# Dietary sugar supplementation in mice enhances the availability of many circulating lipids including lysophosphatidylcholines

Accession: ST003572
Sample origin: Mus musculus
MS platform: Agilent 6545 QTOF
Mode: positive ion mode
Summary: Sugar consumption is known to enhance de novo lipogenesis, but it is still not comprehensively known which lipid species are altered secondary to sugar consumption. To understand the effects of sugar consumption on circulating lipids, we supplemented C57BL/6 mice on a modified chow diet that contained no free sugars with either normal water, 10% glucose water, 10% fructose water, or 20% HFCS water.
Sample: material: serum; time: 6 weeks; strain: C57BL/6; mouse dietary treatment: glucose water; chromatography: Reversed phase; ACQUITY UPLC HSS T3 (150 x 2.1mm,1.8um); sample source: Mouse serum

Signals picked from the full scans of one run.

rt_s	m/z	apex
214	494.3	3.5e4
217	660.5	2.0e3
218	314.3	4.1e3
218	544.3	4.4e4
220	568.3	3.9e5
220	590.3	1.8e3
221	616.5	2.7e3
221	571.4	2.1e3
223	184.1	4.6e3
225	520.3	8.2e4
225	572.4	3.5e3
228	528.4	4.6e3
229	617.2	9.4e3
229	526.3	2.7e3
231	616.2	2.8e4
231	528.4	5.2e3
234	544.3	3.6e5
234	484.4	6.0e3
238	440.4	6.4e3
240	520.3	5.7e5
241	542.3	2.9e3
242	520.3	6.1e5
244	396.3	5.1e3
244	379.3	2.0e3
246	371.2	5.1e3
246	502.3	2.2e3
248	335.3	2.8e3
248	352.3	2.3e3
251	570.4	5.3e3
252	572.9	1.8e3
253	291.3	2.0e3
257	546.4	6.7e3
265	369.1	1.9e3
269	372.3	2.1e3
270	184.1	4.8e3
271	496.3	8.3e4
275	578.3	2.2e3
277	546.4	4.9e4
277	506.3	7.2e3
278	489.2	3.0e4
278	590.3	7.1e3
278	249.1	3.1e3
278	576.3	4.0e4
279	369.2	3.5e3
282	570.4	2.2e3
284	556.4	2.0e3
287	590.4	2.1e3
291	512.4	2.2e3
293	546.4	1.8e3
294	518.3	4.1e3
295	496.3	6.0e5
296	184.1	4.2e3
297	468.4	2.2e3
298	522.4	2.9e4
306	282.3	4.8e3
307	546.4	3.3e3
309	426.4	2.0e3
310	454.3	4.5e3
313	282.3	5.1e3
316	281.2	3.1e3
316	321.2	2.2e3
322	522.4	3.2e5
322	544.3	2.1e3
328	614.5	1.8e3
328	282.3	4.9e3
334	282.3	4.9e3
338	321.2	1.8e3
339	282.3	5.9e3
339	526.4	2.3e3
339	570.5	2.0e3
348	482.4	2.1e3
349	321.2	2.0e3
360	356.4	2.6e3
373	336.3	2.1e3
383	576.3	4.0e3
383	590.3	2.7e3
384	433.2	1.9e3
391	352.3	1.9e3
402	524.4	8.5e3
432	524.4	8.5e4
446	740.4	2.0e3
446	675.3	2.3e3
447	654.3	1.2e5
448	724.4	5.5e4
448	637.3	5.4e4
448	738.4	2.8e4
448	659.3	1.1e4
448	681.3	6.0e3
453	283.3	1.8e3
453	550.4	1.7e3
454	482.3	4.7e3
468	283.3	1.8e3
477	440.4	7.6e3
480	440.4	2.0e4
482	440.4	2.1e4
526	283.3	2.0e3
532	430.4	2.1e3
537	473.4	2.0e3
569	473.4	3.7e3
569	408.3	2.2e3
